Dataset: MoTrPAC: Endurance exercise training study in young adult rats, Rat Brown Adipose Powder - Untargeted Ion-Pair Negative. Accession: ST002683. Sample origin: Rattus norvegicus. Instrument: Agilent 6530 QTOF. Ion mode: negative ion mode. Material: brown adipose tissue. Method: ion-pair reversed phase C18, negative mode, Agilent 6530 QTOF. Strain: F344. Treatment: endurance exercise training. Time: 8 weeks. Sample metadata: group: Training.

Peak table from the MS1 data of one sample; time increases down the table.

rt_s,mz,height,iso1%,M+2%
351,80.966,4.0e3,-,-
351,437.975,3.9e3,38,-
351,228.946,3.6e3,-,-
351,302.057,3.6e3,-,-
351,134.896,3.4e3,-,-
351,290.947,2.5e3,-,-
352,465.970,7.3e3,-,-
352,87.010,7.2e3,-,-
352,447.959,6.3e3,25,-
352,101.025,4.4e3,-,-
352,119.036,3.8e3,-,-
352,355.053,3.6e3,-,-
352,384.254,3.6e3,-,-
352,196.896,3.5e3,-,-
352,296.009,3.2e3,-,-
352,396.003,3.0e3,-,-
353,582.068,7.0e3,22,-
353,639.767,6.1e3,-,-
353,618.162,5.2e3,-,-
353,800.003,4.1e3,20,-
353,836.097,3.1e3,-,-
353,716.138,2.5e3,43,-
353,897.979,2.4e3,-,-
353,444.818,2.3e3,-,-
355,586.854,5.5e3,-,-
355,680.045,3.5e3,-,-
355,443.817,2.9e3,-,-
356,488.878,1.3e4,-,-
356,510.859,8.2e3,-,-
356,448.816,4.0e3,-,-
356,320.826,3.6e3,-,-
356,608.836,3.5e3,-,-
356,319.827,3.2e3,-,-
356,316.829,3.0e3,-,-
356,296.896,2.9e3,-,-
357,728.795,1.2e4,-,-
357,446.820,1.1e4,-,-
357,544.797,6.3e3,-,-
357,860.709,6.1e3,-,-
357,322.827,5.0e3,-,-
357,642.774,4.4e3,-,-
357,826.771,4.2e3,-,-
357,321.828,2.9e3,-,-
357,546.795,2.8e3,-,-
357,974.651,2.8e3,-,-
357,940.713,2.7e3,-,-
358,428.849,1.2e4,-,-
358,434.865,1.1e4,-,-
358,762.733,1.0e4,-,-
358,646.784,9.9e3,13,10
358,198.919,7.8e3,-,-
358,848.753,5.9e3,-,-
358,882.692,5.5e3,-,-
358,664.756,5.1e3,-,-
358,336.887,5.1e3,-,-
358,980.668,4.7e3,-,-
358,1017.966,3.8e3,-,-
358,764.730,3.6e3,-,-
358,330.872,3.4e3,-,-
358,956.679,3.4e3,-,-
358,348.844,3.2e3,-,-
358,611.145,3.1e3,36,23
358,858.704,3.0e3,-,-
358,862.707,2.9e3,-,-
358,884.688,2.9e3,-,-
358,566.779,2.8e3,-,-
358,324.828,2.8e3,-,-
358,666.753,2.7e3,-,-
358,318.826,2.7e3,-,-
358,946.728,2.7e3,-,-
358,420.804,2.6e3,-,-
358,196.951,2.6e3,-,-
358,722.988,2.4e3,-,-
358,1094.611,2.4e3,-,-
358,426.023,2.3e3,-,-
359,750.777,8.7e3,-,-
359,864.720,7.0e3,-,-
359,962.695,5.8e3,-,-
360,388.066,5.5e3,-,-
360,290.088,4.6e3,-,-
361,766.742,3.6e3,-,-
362,456.011,9.0e3,36,76
362,137.892,7.7e3,-,-
362,652.800,6.0e3,-,-
362,548.809,5.0e3,-,-
362,99.926,4.5e3,-,-
362,554.823,2.9e3,-,-
362,138.892,2.5e3,-,-
363,132.901,9.7e3,-,-
365,270.796,2.4e3,-,-
366,399.949,1.1e4,30,82
366,70.947,1.0e4,-,-
366,459.011,2.5e3,-,-
369,72.944,6.9e3,-,-
369,438.941,2.9e3,-,-
370,153.869,4.8e3,-,-
370,155.866,3.3e3,-,-
373,436.943,4.1e3,39,-
373,618.900,2.4e3,-,-
373,574.935,2.4e3,-,-
375,736.987,2.6e3,-,-
376,525.072,4.9e3,-,-
376,199.001,4.3e3,-,-
376,592.977,4.2e3,-,-
376,899.039,4.2e3,24,-
376,1181.050,3.2e3,38,-
376,1175.034,2.5e3,29,-
377,358.948,1.2e4,20,9
377,921.022,1.0e4,25,13
377,1083.074,1.0e4,29,12
377,823.046,9.7e3,23,14
377,378.981,9.2e3,-,-
377,316.981,7.7e3,11,30
377,217.003,7.1e3,-,-
377,817.031,6.4e3,23,-
377,78.960,6.3e3,-,-
377,660.993,5.9e3,13,-
377,341.026,5.8e3,-,-
377,281.005,5.3e3,-,-
377,654.977,5.1e3,18,-
377,598.992,4.9e3,-,-
377,936.988,4.3e3,31,15
377,915.005,4.2e3,23,-
377,1077.058,4.0e3,34,-
377,758.969,4.0e3,-,-
377,557.002,3.3e3,-,-
377,236.948,3.1e3,-,-
377,1197.016,2.8e3,30,-
377,943.005,2.7e3,41,-
377,752.952,2.5e3,-,-
377,1034.963,2.4e3,33,-
378,299.007,3.4e3,-,-
378,116.929,3.3e3,-,-
379,247.015,4.5e3,-,-
379,329.015,3.0e3,-,-
379,204.966,2.5e3,-,-
382,477.033,3.7e3,-,-
385,128.036,1.0e4,-,-
385,406.318,4.7e3,-,-
385,370.223,2.5e3,-,-
386,313.052,9.2e3,14,-
386,325.008,3.7e3,-,-
387,419.048,1.2e4,16,6
387,389.038,7.2e3,-,-
387,346.990,6.2e3,-,-
387,437.021,4.2e3,-,-
387,425.068,4.0e3,-,-
387,240.049,3.6e3,-,-
387,531.061,3.5e3,-,-
387,346.050,2.7e3,-,-
387,459.005,2.7e3,-,-
387,589.045,2.3e3,-,-
388,277.024,9.6e3,-,-
388,359.027,7.0e3,-,-
388,314.980,5.7e3,-,-
388,426.994,4.8e3,-,-
388,483.048,4.6e3,-,-
388,441.031,3.8e3,-,-
388,448.980,3.3e3,-,-
388,501.051,2.8e3,-,-
388,395.054,2.6e3,-,-
388,539.006,2.6e3,-,-
388,433.010,2.5e3,-,-
388,471.041,2.4e3,-,-
389,247.014,1.1e4,-,-
389,329.018,7.6e3,17,-
389,204.965,6.4e3,-,-
389,111.020,4.2e3,-,-
389,320.997,4.1e3,-,-
389,336.962,3.1e3,-,-
389,365.043,2.6e3,-,-
389,342.980,2.5e3,-,-
389,405.003,2.4e3,-,-
390,287.052,5.2e3,-,-
390,368.972,3.9e3,-,-
390,453.036,2.9e3,-,-
390,206.961,2.6e3,-,-
390,396.982,2.5e3,-,-
390,264.904,2.4e3,-,-
391,234.976,1.1e4,-,-
391,229.012,8.0e3,-,-
391,171.027,5.8e3,-,-
391,423.000,5.3e3,-,-
391,286.969,5.1e3,-,-
391,411.020,4.8e3,-,-
391,306.951,4.6e3,-,-
391,444.961,3.3e3,-,-
391,401.014,2.9e3,-,-
391,535.009,2.7e3,-,-
391,208.984,2.6e3,-,-
391,463.014,2.4e3,-,-
391,418.965,2.3e3,-,-
392,59.015,8.4e3,-,-
392,398.981,7.0e3,-,-
392,236.971,5.4e3,-,-
392,388.957,4.6e3,-,-
392,348.973,3.9e3,-,-
392,328.938,3.1e3,-,-
392,392.965,2.9e3,-,-
392,312.969,2.4e3,-,-
